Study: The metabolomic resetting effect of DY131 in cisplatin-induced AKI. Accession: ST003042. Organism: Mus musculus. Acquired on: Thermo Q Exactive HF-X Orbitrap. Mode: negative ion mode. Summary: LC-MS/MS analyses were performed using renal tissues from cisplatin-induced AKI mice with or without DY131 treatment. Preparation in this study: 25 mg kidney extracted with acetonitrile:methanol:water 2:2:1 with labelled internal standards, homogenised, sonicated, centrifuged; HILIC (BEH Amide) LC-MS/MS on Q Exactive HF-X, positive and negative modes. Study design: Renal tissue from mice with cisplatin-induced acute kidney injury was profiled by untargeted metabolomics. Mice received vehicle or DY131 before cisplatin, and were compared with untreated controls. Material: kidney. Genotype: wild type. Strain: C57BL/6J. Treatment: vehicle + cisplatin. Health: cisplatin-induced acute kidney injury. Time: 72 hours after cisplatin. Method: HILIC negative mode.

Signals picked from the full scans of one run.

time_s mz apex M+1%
579 108.044 1.4e4 -
580 239.077 2.4e4 -
580 134.893 1.9e4 -
582 292.891 1.2e4 -
582 269.212 1.1e4 -
583 115.039 1.4e5 -
583 143.070 6.3e4 -
583 128.900 2.7e4 -
583 202.025 2.0e4 -
583 153.029 1.6e4 -
583 199.133 1.2e4 -
584 117.927 2.9e4 -
585 305.000 2.3e4 -
585 306.171 1.8e4 -
585 263.952 1.7e4 -
585 106.040 1.6e4 -
585 171.909 1.4e4 -
585 182.996 9.8e3 -
585 241.217 9.1e3 -
586 109.039 4.9e4 -
586 137.023 4.3e4 -
586 140.034 1.8e4 -
588 112.039 8.2e4 -
588 346.055 1.2e4 -
589 310.174 1.9e4 -
589 278.176 9.1e3 -
589 163.024 2.3e4 -
590 117.927 2.8e4 -
590 233.154 2.3e4 -
590 126.902 2.2e4 -
591 168.102 2.9e4 -
591 203.022 2.3e4 -
591 167.118 2.0e4 -
592 217.002 2.7e5 -
592 99.007 5.0e4 -
592 192.910 4.3e4 -
592 294.993 3.7e4 -
592 247.989 3.1e4 -
592 86.023 1.9e4 -
592 212.092 1.6e4 -
593 82.953 1.3e5 -
594 116.927 2.5e5 -
594 146.045 4.2e4 -
594 283.130 1.7e4 -
594 294.880 1.3e4 -
594 264.950 1.3e4 -
595 262.953 1.1e5 -
595 272.883 8.2e4 -
595 84.950 5.4e4 -
595 340.930 5.1e4 -
595 236.952 4.3e4 -
595 254.882 2.5e4 -
595 348.912 2.4e4 -
595 169.086 1.9e4 -
596 114.935 1.7e5 -
596 124.039 1.4e5 -
596 195.905 9.4e4 -
596 312.890 5.9e4 -
596 137.034 3.7e4 -
596 80.916 3.6e4 -
596 273.883 1.8e4 -
596 328.185 1.8e4 -
596 263.953 1.8e4 -
596 299.006 1.3e4 -
596 290.946 1.3e4 -
597 252.924 1.9e5 -
597 125.034 2.9e4 -
597 326.187 2.8e4 -
597 233.924 1.9e4 -
597 104.042 1.7e4 -
597 239.016 1.6e4 -
597 138.979 1.6e4 -
597 168.980 1.4e4 -
599 244.960 2.2e4 -
599 337.898 1.9e4 -
599 194.081 1.1e4 -
600 166.983 1.6e5 -
600 198.982 5.1e4 -
600 227.004 4.8e4 -
600 300.967 4.4e4 -
600 237.091 3.7e4 -
600 220.970 3.5e4 -
600 209.933 3.2e4 -
600 298.156 2.7e4 -
600 225.168 2.1e4 -
600 304.927 1.5e4 -
601 137.939 1.1e5 -
601 339.199 3.5e4 -
601 207.011 2.8e4 -
601 167.982 2.2e4 -
601 348.935 2.0e4 -
601 249.153 1.9e4 -
601 211.108 1.9e4 -
602 173.956 7.3e4 -
602 256.960 5.5e4 -
603 113.023 5.3e4 -
603 140.034 2.3e4 -
603 360.935 1.7e4 -
603 160.060 1.6e4 -
603 106.040 8.4e3 -
604 232.924 1.1e5 -
605 176.034 2.5e4 -
606 184.937 2.9e4 -
606 197.993 1.8e4 -
606 276.931 1.7e4 -
606 211.931 1.3e4 -
607 196.994 1.6e5 -
607 210.931 1.3e5 -
607 335.902 1.8e4 -
607 254.960 1.8e4 -
607 236.105 1.7e4 -
607 308.187 1.5e4 -
607 153.029 1.5e4 -
607 299.006 1.1e4 -
608 336.898 6.5e4 -
608 292.891 3.0e4 -
608 310.902 2.6e4 -
609 170.081 1.0e4 -
609 485.133 9.8e3 -
610 135.044 4.7e4 -
610 250.981 3.8e4 -
610 286.911 3.4e4 -
611 278.000 1.9e4 -
611 160.039 1.2e4 -
612 209.045 1.8e4 -
613 235.953 1.1e5 -
613 269.212 1.3e4 -
614 221.030 4.3e4 -
614 313.931 2.0e4 -
616 95.951 6.8e4 -
617 225.168 1.2e4 -
618 102.055 2.5e4 -
619 104.034 1.2e4 -
620 112.998 5.4e4 -
620 172.097 1.2e4 -
620 183.102 1.2e4 -
621 160.060 1.3e4 -
621 418.901 1.3e4 -
621 253.092 1.2e4 -
622 200.022 1.4e4 -
622 169.086 1.2e4 -
622 338.896 6.5e3 -
624 173.081 2.3e4 -
624 282.251 1.4e4 -
624 237.950 9.3e3 -
625 212.092 8.0e3 -
626 192.066 1.7e4 -
626 268.130 1.0e4 -
626 389.291 9.8e3 -
626 306.171 9.0e3 -
627 181.008 1.3e4 -
629 123.055 2.7e4 -
629 280.236 1.2e4 -
629 223.027 1.0e4 -
630 221.066 3.9e4 -
630 139.050 1.4e4 -
630 132.867 1.1e4 -
630 254.015 9.2e3 -
631 197.993 1.0e4 -
633 102.018 2.3e4 -
633 208.097 7.7e3 -
634 113.023 4.7e4 -
634 308.187 1.2e4 -
634 198.953 7.9e3 -
635 328.185 1.2e4 -
636 114.055 3.1e4 -
641 120.037 6.6e4 -
641 153.029 1.3e4 -
642 134.893 1.3e4 -
644 163.017 1.8e4 -
644 169.833 6.6e3 -
645 137.034 2.9e4 -
645 282.251 1.5e4 -
645 213.185 8.6e3 -
646 99.019 4.3e4 -
647 253.092 1.0e4 -
647 82.029 9.6e3 -
647 227.004 9.3e3 -
648 96.008 4.8e4 -
648 117.927 1.4e4 -
648 209.165 8.3e3 -
649 167.118 1.8e4 -
649 330.919 1.1e4 -
650 180.066 1.6e4 -
650 267.090 1.5e4 -
652 169.061 1.8e4 -
652 100.003 1.5e4 -
652 201.025 8.1e3 -
652 184.060 6.8e3 -
655 82.040 1.3e4 -
655 343.898 1.2e4 -
656 253.217 1.6e4 -
657 119.946 6.7e4 -
657 203.988 1.2e4 -
659 160.060 1.5e4 -
659 101.980 4.0e4 -
659 132.867 1.7e4 -
659 339.927 1.5e4 -
660 162.939 3.3e4 -
660 93.008 3.1e4 -
